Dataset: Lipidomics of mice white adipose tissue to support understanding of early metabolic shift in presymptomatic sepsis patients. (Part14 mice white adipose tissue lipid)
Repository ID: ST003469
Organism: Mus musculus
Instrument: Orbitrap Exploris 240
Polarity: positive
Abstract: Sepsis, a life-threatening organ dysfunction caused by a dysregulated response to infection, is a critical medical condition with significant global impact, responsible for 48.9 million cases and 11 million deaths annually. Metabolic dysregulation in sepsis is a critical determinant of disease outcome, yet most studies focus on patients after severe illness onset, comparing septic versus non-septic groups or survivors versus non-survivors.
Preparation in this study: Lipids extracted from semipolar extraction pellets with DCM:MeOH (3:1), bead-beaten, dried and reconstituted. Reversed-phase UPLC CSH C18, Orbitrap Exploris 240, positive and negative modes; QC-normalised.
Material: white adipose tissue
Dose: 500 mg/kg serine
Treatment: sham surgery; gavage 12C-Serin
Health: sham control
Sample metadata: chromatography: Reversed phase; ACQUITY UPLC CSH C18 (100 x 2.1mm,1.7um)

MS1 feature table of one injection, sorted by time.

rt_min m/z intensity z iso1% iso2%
5.92 628.145 1.0e6 - - -
5.92 640.232 6.8e5 - - -
5.92 653.230 5.3e5 - - -
5.93 445.120 5.6e6 1 44 27
5.93 668.263 2.0e6 - - -
5.93 519.139 1.5e6 1 48 26
5.93 669.263 1.5e6 - - -
5.93 742.196 1.4e6 1 69 -
5.93 631.172 7.8e5 1 56 38
5.94 832.294 2.6e6 1 70 61
5.94 517.902 1.6e6 2 59 -
5.94 797.163 7.4e5 - - -
5.94 781.187 6.9e5 - - -
5.94 641.232 6.1e5 - - -
5.94 357.067 5.9e5 - - -
5.94 239.095 5.1e5 - - -
5.95 820.282 7.8e5 - - -
5.98 929.250 6.9e5 1 39 -
6.00 783.110 3.1e6 1 64 70
6.00 745.154 3.0e6 1 73 65
6.01 818.242 3.2e6 1 74 58
6.01 767.135 1.7e6 1 70 61
6.03 804.226 3.3e6 1 73 57
6.03 698.274 1.8e6 1 62 42
6.03 928.250 1.2e6 - - -
6.03 788.197 7.1e5 1 70 -
6.04 672.241 3.7e6 - - -
6.04 756.554 3.5e6 1 45 12
6.04 577.127 1.9e6 1 59 46
6.05 897.166 5.7e5 1 68 -
6.06 1028.226 1.4e6 1 95 76
6.06 1000.268 9.8e5 1 88 79
6.06 1001.196 7.3e5 1 87 52
6.06 1000.195 6.1e5 - - -
6.07 972.164 3.1e6 1 86 79
6.08 896.165 5.2e5 - - -
6.08 1003.267 5.2e5 1 50 -
6.10 723.143 2.9e6 1 69 57
6.10 745.261 1.5e6 1 76 -
6.10 730.245 1.4e6 1 59 -
6.10 630.191 6.2e5 - - -
6.10 727.141 5.6e5 - - -
6.10 707.169 5.5e5 1 66 -
6.11 670.157 7.7e5 - - -
6.11 629.192 6.0e5 - - -
6.12 806.571 2.1e6 - - -
6.13 563.075 1.1e6 - - -
6.16 883.278 5.4e6 1 49 -
6.17 285.010 7.8e6 - - -
6.17 859.201 5.0e6 - - -
6.17 865.268 4.5e6 - - -
6.17 851.084 4.0e6 - - -
6.17 281.051 2.6e6 - - -
6.18 446.120 5.0e6 - - -
6.18 227.022 3.2e6 - - -
6.18 248.059 2.8e6 - - -
6.18 902.265 2.7e6 1 68 -
6.18 286.009 2.3e6 - - -
6.19 877.261 6.8e6 - - -
6.19 223.064 6.5e6 - - -
6.19 212.566 6.1e6 - - -
6.19 835.230 4.9e6 1 77 -
6.19 864.266 4.8e6 - - -
6.19 360.029 4.7e6 - - -
6.19 901.261 2.9e6 - - -
6.19 341.018 2.5e6 - - -
6.19 912.310 2.2e6 - - -
6.20 308.026 4.8e6 - - -
6.20 876.263 3.1e6 - - -
6.20 297.082 3.0e6 - - -
6.20 213.066 3.0e6 - - -
6.20 415.037 2.9e6 - - -
6.20 227.450 2.8e6 - - -
6.20 212.559 2.7e6 - - -
6.20 269.978 2.6e6 - - -
6.20 389.112 2.6e6 - - -
6.20 447.118 2.6e6 - - -
6.20 867.265 2.1e6 - - -
6.20 301.058 1.9e6 - - -
6.21 225.043 6.2e6 - - -
6.21 212.816 4.1e6 - - -
6.21 853.110 3.1e6 - - -
6.21 212.809 2.8e6 - - -
6.21 212.937 1.8e6 - - -
6.21 212.688 1.6e6 - - -
6.22 891.277 6.6e6 - - -
6.22 300.062 4.6e6 - - -
6.22 853.386 3.7e6 - - -
6.22 463.130 2.9e6 - - -
6.22 361.026 2.3e6 - - -
6.23 866.265 3.9e6 - - -
6.23 213.315 2.2e6 - - -
6.24 895.300 7.6e6 1 51 -
6.26 907.372 1.5e6 - - -
6.27 583.476 8.4e5 - - -
6.29 239.095 1.2e6 - - -
6.31 654.247 2.1e6 1 58 33
6.32 519.139 5.5e6 1 47 32
6.32 609.189 3.3e6 1 54 49
6.32 582.473 2.1e6 - - -
